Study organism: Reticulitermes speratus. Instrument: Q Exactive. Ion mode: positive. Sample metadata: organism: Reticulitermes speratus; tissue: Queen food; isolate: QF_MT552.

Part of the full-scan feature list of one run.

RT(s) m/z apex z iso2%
2441 304.313 8.6e4 - -
2443 624.593 1.1e5 - -
2443 656.583 1.1e5 - -
2445 716.640 2.1e5 1 -
2445 513.842 1.2e5 - -
2445 527.859 4.6e4 - -
2445 628.588 4.6e4 - -
2448 810.637 5.3e4 - -
2450 654.604 4.2e4 - -
2453 273.258 5.3e4 - -
2456 304.292 6.3e4 - -
2458 846.293 1.4e5 1 71
2462 301.127 8.4e4 - -
2464 571.905 2.3e5 - -
2464 744.593 2.1e5 1 -
2464 628.588 8.7e4 - -
2464 533.340 4.7e4 - -
2464 241.204 4.6e4 - -
2464 299.258 4.3e4 - -
2465 394.243 4.7e4 - -
2465 458.162 4.4e4 - -
2468 680.480 4.3e4 - -
2469 304.311 1.2e5 - -
2469 287.238 7.9e4 - -
2469 287.169 5.0e4 - -
2469 835.240 4.1e4 - -
2471 490.318 4.2e4 - -
2473 654.604 1.0e5 - -
2477 304.191 1.8e5 - -
2480 287.208 5.4e4 - -
2482 304.185 8.6e4 - -
2482 304.317 4.8e4 - -
2484 484.898 2.5e5 - -
2484 410.787 2.3e5 - -
2484 530.871 2.3e5 - -
2484 532.898 2.2e5 - -
2484 545.869 1.8e5 - -
2484 453.785 1.0e5 - -
2484 486.893 8.8e4 - -
2484 424.840 7.1e4 - -
2484 447.820 4.4e4 - -
2486 379.014 2.6e5 - -
2486 378.978 2.2e5 - -
2486 536.823 2.0e5 - -
2486 511.848 2.0e5 - -
2486 465.867 1.8e5 - -
2486 525.864 1.5e5 - -
2486 449.790 1.5e5 - -
2486 429.810 1.5e5 - -
2486 558.525 1.3e5 1 -
2486 587.917 1.3e5 - -
2486 490.817 1.3e5 - -
2486 393.066 1.2e5 - -
2486 581.830 1.1e5 - -
2486 570.525 1.1e5 - -
2486 392.994 9.3e4 - -
2486 508.828 9.1e4 - -
2486 362.991 8.2e4 - -
2486 552.876 7.8e4 - -
2486 541.947 7.2e4 - -
2486 463.843 7.2e4 - -
2486 593.810 5.7e4 - -
2486 359.947 5.5e4 - -
2486 377.019 4.2e4 - -
2486 579.836 4.1e4 - -
2488 420.989 6.7e4 - -
2490 276.121 5.5e4 - -
2490 260.034 4.3e4 - -
2494 484.898 2.1e5 - -
2494 577.836 1.9e5 - -
2494 567.911 1.8e5 - -
2494 449.790 1.6e5 - -
2494 541.875 1.5e5 - -
2494 548.880 1.4e5 - -
2494 551.879 1.3e5 - -
2494 613.917 1.1e5 - -
2494 528.906 1.1e5 - -
2494 466.851 9.1e4 - -
2497 682.599 6.9e4 - -
2501 446.291 4.7e4 - -
2503 304.198 7.7e4 - -
2503 304.287 4.3e4 - -
2505 628.375 7.8e4 - -
2505 956.676 7.3e4 - -
2506 468.304 5.3e4 - -
2508 341.305 1.3e5 - -
2510 633.958 2.9e5 - -
2510 554.870 2.7e5 - -
2510 607.565 2.6e5 - -
2510 531.853 2.1e5 - -
2510 465.867 1.8e5 - -
2510 608.569 1.7e5 - -
2510 536.823 1.6e5 - -
2510 663.533 1.6e5 1 -
2510 449.789 1.4e5 - -
2510 532.898 1.3e5 - -
2510 530.871 1.3e5 - -
2510 551.879 1.2e5 - -
2510 581.830 1.1e5 - -
2510 541.875 9.1e4 - -
2510 476.286 4.8e4 - -
2514 304.263 2.1e5 - -
2514 304.282 6.4e4 - -
2514 458.162 4.4e4 - -
2516 304.198 1.2e5 - -
2516 304.293 1.0e5 - -
2516 287.238 8.2e4 - -
2516 668.618 7.9e4 1 -
2518 304.187 1.3e5 - -
2518 920.311 8.4e4 1 95
2520 1055.300 1.4e5 1 55
2520 1054.298 1.1e5 - -
2523 304.303 1.5e5 1 -
2523 712.682 4.6e4 - -
2523 401.262 4.5e4 - -
2523 533.341 4.3e4 - -
2523 287.272 4.2e4 - -
2525 650.645 4.9e4 - -
2527 530.903 1.2e5 - -
2527 659.271 5.8e4 - -
2527 615.911 5.7e4 - -
2527 472.841 5.4e4 - -
2527 379.249 5.0e4 - -
2527 450.234 4.2e4 - -
2531 285.154 4.2e4 - -
2533 684.614 7.2e4 1 -
2533 287.200 4.8e4 - -
2535 346.186 4.6e4 - -
2538 422.290 4.5e4 - -
2538 363.172 4.2e4 - -
2540 447.347 4.2e4 - -
2544 572.541 1.0e5 1 -
2544 304.313 8.7e4 - -
2551 487.872 2.4e5 - -
2551 495.796 2.2e5 - -
2551 509.848 1.9e5 - -
2551 633.958 1.9e5 1 -
2551 484.898 1.8e5 - -
2551 554.870 1.7e5 - -
2551 532.898 1.7e5 - -
2551 525.864 1.6e5 - -
2551 410.787 1.5e5 - -
2551 577.836 1.5e5 - -
2551 465.867 1.4e5 - -
2551 429.810 1.3e5 - -
2551 567.911 1.2e5 - -
2551 453.809 1.2e5 - -
2551 449.790 1.1e5 - -
2551 490.817 1.1e5 - -
2551 541.875 9.4e4 - -
2551 587.916 9.4e4 - -
2551 545.869 7.9e4 - -
2551 513.808 7.3e4 - -
2551 511.848 6.8e4 - -
2551 581.830 6.6e4 - -
2551 359.947 4.7e4 - -
2553 379.014 2.6e5 1 -
2553 468.847 1.8e5 - -
2553 531.854 1.2e5 - -
2553 530.870 8.8e4 - -
2553 420.989 6.3e4 - -
2557 438.379 4.9e4 - -
2561 304.282 7.4e4 - -
2563 779.749 9.2e4 1 -
2563 318.263 4.1e4 - -
2565 812.656 1.6e5 1 -
2565 304.204 4.7e4 - -
2568 304.304 1.5e5 - -
2568 1129.317 5.9e4 1 -
2568 251.164 4.5e4 - -
2569 736.645 8.4e4 - -
2569 995.332 5.8e4 - -
2569 304.287 4.9e4 - -
2576 724.646 6.4e4 - -
2578 379.249 4.9e4 - -
2581 304.216 2.4e5 - -
2584 487.872 2.9e5 - -
2584 378.978 2.6e5 1 -
2584 465.867 2.5e5 - -
2584 545.869 2.3e5 - -
2584 509.849 2.3e5 - -
2584 484.898 2.2e5 - -
2584 511.847 2.1e5 - -
2584 495.797 2.0e5 - -
2584 410.787 1.8e5 - -
2584 532.899 1.8e5 - -
2584 468.847 1.8e5 - -
2584 429.810 1.7e5 - -
2584 567.911 1.6e5 - -
2584 581.830 1.5e5 - -
2584 453.785 1.4e5 - -
2584 449.790 1.4e5 - -
2584 525.864 1.4e5 - -
2584 536.823 1.4e5 - -
2584 453.810 1.4e5 - -
2584 577.836 1.2e5 - -
2584 541.875 1.1e5 - -
2584 490.817 1.1e5 - -
2584 541.947 1.1e5 - -
2584 521.773 1.1e5 - -
